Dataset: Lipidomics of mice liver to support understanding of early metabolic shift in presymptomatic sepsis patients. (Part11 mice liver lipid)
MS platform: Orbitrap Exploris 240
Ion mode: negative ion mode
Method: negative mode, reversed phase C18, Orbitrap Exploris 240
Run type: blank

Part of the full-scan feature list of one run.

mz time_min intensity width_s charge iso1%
566.903 21.01 5.1e5 7 1 21
203.087 21.01 4.2e5 8 - -
876.821 21.01 3.9e5 5 1 32
928.835 21.01 3.7e5 5 - -
343.994 21.01 3.1e5 7 - -
439.888 21.01 2.9e5 6 - -
996.823 21.01 2.4e5 5 - -
643.850 21.01 2.2e5 7 - -
507.876 21.01 2.2e5 7 - -
990.804 21.01 2.0e5 6 - -
779.824 21.01 2.0e5 5 - -
575.863 21.01 1.8e5 7 - -
847.811 21.01 1.8e5 6 1 67
228.963 21.01 1.6e5 8 - -
960.783 21.01 1.4e5 4 1 50
1054.779 21.01 1.4e5 4 - -
1058.790 21.01 1.2e5 7 - -
760.835 21.01 1.1e5 6 - -
689.846 21.01 1.0e5 7 - -
1042.816 21.01 9.5e4 3 - -
552.858 21.01 8.9e4 8 - -
386.939 21.01 8.0e4 7 - -
1119.757 21.01 7.7e4 5 - -
347.003 21.01 7.6e4 4 - -
462.879 21.01 7.5e4 13 - -
227.493 21.01 6.4e4 11 - -
1044.751 21.01 6.3e4 5 - -
968.810 21.01 5.4e4 6 - -
588.897 21.02 2.0e6 7 1 11
452.922 21.02 1.9e6 8 1 9
384.935 21.02 1.8e6 8 - -
656.885 21.02 1.3e6 7 1 11
604.871 21.02 6.8e5 6 - -
536.884 21.02 5.2e5 7 - -
808.834 21.02 4.6e5 5 - -
468.897 21.02 4.3e5 6 - -
498.915 21.02 3.5e5 8 1 26
371.901 21.02 3.3e5 7 - -
944.808 21.02 3.0e5 5 - -
934.785 21.02 2.4e5 7 1 37
824.808 21.02 1.7e5 5 1 66
1012.796 21.02 1.6e5 7 - -
1070.760 21.02 1.6e5 7 - -
1126.778 21.02 1.5e5 5 - -
1080.783 21.02 1.5e5 3 - -
332.922 21.02 1.5e5 6 - -
809.847 21.02 1.3e5 20 - -
892.796 21.02 1.3e5 7 - -
708.829 21.02 1.3e5 10 - -
1064.810 21.02 1.3e5 5 - -
1006.779 21.02 1.2e5 6 - -
916.798 21.02 1.1e5 5 - -
980.777 21.02 1.1e5 7 - -
757.833 21.02 1.1e5 5 - -
1138.743 21.02 1.0e5 7 - -
1096.753 21.02 9.9e4 6 - -
1030.776 21.02 9.2e4 3 - -
886.779 21.02 7.8e4 8 - -
596.839 21.02 7.8e4 38 - -
620.845 21.02 7.6e4 9 - -
818.791 21.02 7.2e4 9 - -
1056.780 21.02 6.4e4 4 - -
674.860 21.02 6.2e4 5 - -
705.820 21.02 5.6e4 7 - -
362.941 21.03 1.4e6 7 - -
294.953 21.03 8.8e5 9 1 18
650.867 21.03 5.9e5 7 1 16
718.854 21.03 5.2e5 7 - -
786.842 21.03 4.3e5 7 1 31
854.829 21.03 3.7e5 6 - -
922.816 21.03 2.6e5 7 - -
866.799 21.03 2.3e5 8 1 46
798.810 21.03 2.2e5 8 - -
870.803 21.03 2.1e5 5 - -
364.938 21.03 1.9e5 8 - -
400.909 21.03 1.9e5 8 - -
938.791 21.03 1.8e5 5 1 42
1002.772 21.03 1.7e5 7 - -
756.820 21.03 1.5e5 7 - -
996.759 21.03 1.4e5 9 - -
1086.737 21.03 1.3e5 4 - -
913.792 21.03 1.3e5 2 1 45
1074.767 21.03 1.1e5 5 - -
828.823 21.03 1.1e5 7 - -
984.786 21.03 1.0e5 6 - -
778.812 21.03 9.8e4 5 - -
264.934 21.03 7.7e4 8 - -
747.835 21.03 7.6e4 4 - -
614.896 21.03 6.7e4 9 - -
864.786 21.03 6.5e4 6 - -
233.930 21.03 5.6e4 11 - -
582.880 21.04 6.4e5 7 1 16
514.893 21.04 6.1e5 7 1 10
446.905 21.04 4.6e5 7 - -
310.931 21.04 4.1e5 16 - -
662.841 21.04 2.4e5 4 - -
734.829 21.04 2.2e5 5 1 26
598.854 21.04 1.9e5 6 - -
802.816 21.04 1.8e5 7 1 48
666.841 21.04 1.6e5 7 - -
780.825 21.04 1.6e5 6 - -
950.760 21.04 1.5e5 6 - -
844.803 21.04 1.5e5 8 - -
776.817 21.04 1.3e5 9 - -
688.833 21.04 1.2e5 6 - -
396.891 21.04 1.2e5 6 - -
882.776 21.04 1.1e5 5 - -
746.801 21.04 9.7e4 6 - -
1048.769 21.04 9.0e4 6 - -
1064.745 21.04 8.2e4 6 - -
1132.729 21.04 8.2e4 6 - -
900.822 21.04 7.6e4 6 - -
478.921 21.04 7.3e4 4 - -
668.840 21.04 7.2e4 4 - -
727.813 21.04 7.1e4 5 - -
978.766 21.04 6.5e4 7 - -
432.926 21.04 6.2e4 8 - -
406.865 21.04 5.8e4 7 - -
856.772 21.04 5.8e4 6 - -
872.800 21.04 5.4e4 5 - -
226.966 21.05 8.7e5 13 1 17
730.822 21.05 2.0e5 13 - -
860.784 21.05 1.6e5 5 - -
724.810 21.05 1.6e5 9 - -
628.873 21.05 1.6e5 9 - -
644.850 21.05 1.3e5 18 - -
696.861 21.05 1.2e5 9 - -
764.847 21.05 1.1e5 9 - -
1018.749 21.05 1.0e5 5 - -
474.853 21.05 9.8e4 8 - -
924.758 21.05 8.4e4 4 - -
832.835 21.05 7.1e4 4 - -
750.804 21.05 6.8e4 10 - -
328.904 21.05 6.0e4 13 - -
378.918 21.07 6.4e5 11 - -
526.867 21.07 2.1e5 7 - -
458.880 21.07 2.1e5 7 - -
928.773 21.07 1.5e5 5 - -
530.867 21.07 1.3e5 8 - -
814.788 21.07 1.2e5 5 - -
678.814 21.07 1.1e5 6 - -
1080.718 21.07 1.0e5 5 - -
1012.734 21.07 8.1e4 7 - -
408.933 21.07 7.9e4 7 - -
1042.753 21.07 6.9e4 4 - -
260.983 21.07 6.3e4 6 - -
254.917 21.08 3.0e5 10 - -
390.892 21.08 2.6e5 7 - -
792.796 21.08 1.5e5 6 - -
656.825 21.08 1.4e5 9 - -
712.838 21.08 1.3e5 13 - -
640.842 21.08 1.1e5 11 - -
610.827 21.08 1.1e5 5 - -
504.871 21.08 1.0e5 8 - -
944.748 21.08 9.4e4 5 - -
876.759 21.08 7.4e4 5 - -
770.802 21.08 6.9e4 11 - -
990.743 21.08 6.1e4 5 - -
838.790 21.08 5.9e4 4 - -
322.904 21.09 2.5e5 8 - -
560.886 21.09 1.3e5 15 - -
572.854 21.09 1.3e5 10 - -
588.836 21.09 1.3e5 10 - -
1058.730 21.09 8.3e4 3 - -
542.840 21.09 8.3e4 5 - -
918.745 21.09 6.8e4 7 - -
436.883 21.09 6.4e4 10 - -
808.771 21.09 6.3e4 7 - -
854.769 21.09 5.4e4 9 - -
702.815 21.10 8.1e4 11 - -
786.780 21.10 7.1e4 12 - -
391.887 21.10 6.0e4 13 - -
368.897 21.10 5.3e4 7 - -
249.978 21.11 9.4e5 4 - -
225.897 21.11 5.8e5 4 - -
239.949 21.11 5.8e5 4 - -
352.854 21.11 2.1e5 5 - -
227.894 21.11 2.0e5 3 - -
205.988 21.11 1.7e5 4 - -
500.784 21.11 1.3e5 4 - -
520.850 21.11 1.2e5 13 - -
452.862 21.11 1.1e5 15 - -
366.906 21.11 7.7e4 4 - -
740.784 21.11 6.2e4 9 - -
556.816 21.11 6.1e4 7 - -
718.794 21.12 6.6e4 12 - -
662.779 21.12 5.4e4 5 - -
420.841 21.13 2.2e5 4 - -
200.859 21.13 1.4e5 7 - -
488.828 21.13 1.1e5 4 - -
410.812 21.13 7.1e4 14 - -
260.873 21.13 6.4e4 12 - -
922.757 21.13 6.1e4 8 - -
328.861 21.13 5.5e4 8 - -
634.828 21.15 6.5e4 14 - -
384.875 21.17 1.2e5 18 - -
650.807 21.17 7.8e4 16 - -
492.898 21.19 1.1e5 23 - -
566.841 21.19 8.8e4 15 - -
227.795 21.21 9.3e4 6 - -
